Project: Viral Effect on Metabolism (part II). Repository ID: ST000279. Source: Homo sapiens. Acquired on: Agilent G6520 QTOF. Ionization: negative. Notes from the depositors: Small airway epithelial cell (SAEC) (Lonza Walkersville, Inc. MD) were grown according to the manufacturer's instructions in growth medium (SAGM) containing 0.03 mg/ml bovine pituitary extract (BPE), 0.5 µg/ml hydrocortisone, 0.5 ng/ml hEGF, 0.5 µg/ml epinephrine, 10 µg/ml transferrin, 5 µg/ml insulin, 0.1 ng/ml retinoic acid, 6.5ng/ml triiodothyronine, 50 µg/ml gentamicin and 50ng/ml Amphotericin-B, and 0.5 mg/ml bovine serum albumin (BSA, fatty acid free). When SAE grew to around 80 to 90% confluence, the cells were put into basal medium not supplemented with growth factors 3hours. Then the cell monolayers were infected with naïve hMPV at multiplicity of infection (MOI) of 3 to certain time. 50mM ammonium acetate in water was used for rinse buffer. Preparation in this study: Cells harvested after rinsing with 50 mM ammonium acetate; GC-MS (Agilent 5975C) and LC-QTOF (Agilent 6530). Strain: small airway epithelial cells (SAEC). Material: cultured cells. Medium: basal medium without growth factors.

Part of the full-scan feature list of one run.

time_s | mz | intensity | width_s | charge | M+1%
2055 | 116.999 | 8.7e2 | 30 | - | -
2058 | 262.074 | 1.1e3 | 11 | - | -
2058 | 286.045 | 8.9e2 | 10 | - | -
2059 | 194.934 | 1.4e3 | 20 | - | -
2059 | 188.941 | 7.8e2 | 24 | - | -
2060 | 265.026 | 8.2e2 | 14 | - | -
2061 | 334.143 | 1.2e3 | 37 | - | -
2061 | 339.198 | 7.6e2 | 19 | - | -
2062 | 706.993 | 9.2e2 | 69 | - | -
2062 | 263.102 | 8.6e2 | 41 | - | -
2062 | 407.281 | 8.2e2 | 6 | - | -
2062 | 580.964 | 7.8e2 | 31 | - | -
2063 | 248.049 | 1.2e3 | 21 | - | -
2063 | 271.008 | 9.5e2 | 8 | - | -
2064 | 196.993 | 8.2e2 | 21 | - | -
2065 | 341.028 | 1.2e3 | 63 | - | -
2065 | 287.101 | 8.2e2 | 19 | - | -
2065 | 195.035 | 7.7e2 | 19 | - | -
2067 | 432.263 | 9.8e2 | 52 | - | -
2067 | 294.984 | 7.4e2 | 11 | - | -
2068 | 347.011 | 1.1e3 | 85 | - | -
2068 | 194.906 | 8.9e2 | 9 | - | -
2068 | 448.263 | 8.5e2 | 16 | - | -
2068 | 185.154 | 8.3e2 | 46 | - | -
2068 | 339.203 | 8.2e2 | 9 | - | -
2068 | 365.105 | 8.0e2 | 10 | - | -
2069 | 311.169 | 1.3e3 | 27 | - | -
2069 | 279.234 | 8.4e2 | 9 | - | -
2069 | 1174.219 | 7.8e2 | 4 | - | -
2069 | 176.986 | 7.7e2 | 7 | - | -
2069 | 213.186 | 7.5e2 | 34 | - | -
2070 | 220.067 | 1.0e3 | 12 | - | -
2070 | 205.159 | 7.5e2 | 48 | - | -
2071 | 234.924 | 8.6e2 | 25 | - | -
2073 | 212.075 | 8.8e2 | 10 | - | -
2074 | 211.063 | 1.4e3 | 31 | - | -
2074 | 341.026 | 9.4e2 | 15 | - | -
2074 | 286.047 | 8.0e2 | 21 | - | -
2076 | 250.980 | 8.4e2 | 10 | - | -
2076 | 339.199 | 7.6e2 | 13 | - | -
2077 | 145.032 | 7.8e2 | 13 | - | -
2078 | 327.013 | 1.3e3 | 27 | - | -
2078 | 262.073 | 1.1e3 | 18 | - | -
2078 | 352.037 | 1.0e3 | 48 | - | -
2079 | 337.232 | 1.5e3 | 12 | - | -
2079 | 248.047 | 1.1e3 | 11 | - | -
2080 | 244.987 | 9.1e2 | 29 | - | -
2082 | 194.937 | 1.2e3 | 12 | - | -
2083 | 334.140 | 1.0e3 | 5 | - | -
2086 | 288.911 | 7.5e2 | 10 | - | -
2087 | 269.045 | 8.2e2 | 12 | - | -
2087 | 312.986 | 8.0e2 | 11 | - | -
2089 | 365.263 | 1.3e3 | 13 | - | -
2089 | 176.981 | 8.3e2 | 26 | - | -
2089 | 261.124 | 7.4e2 | 11 | - | -
2094 | 263.044 | 1.6e3 | 6 | - | -
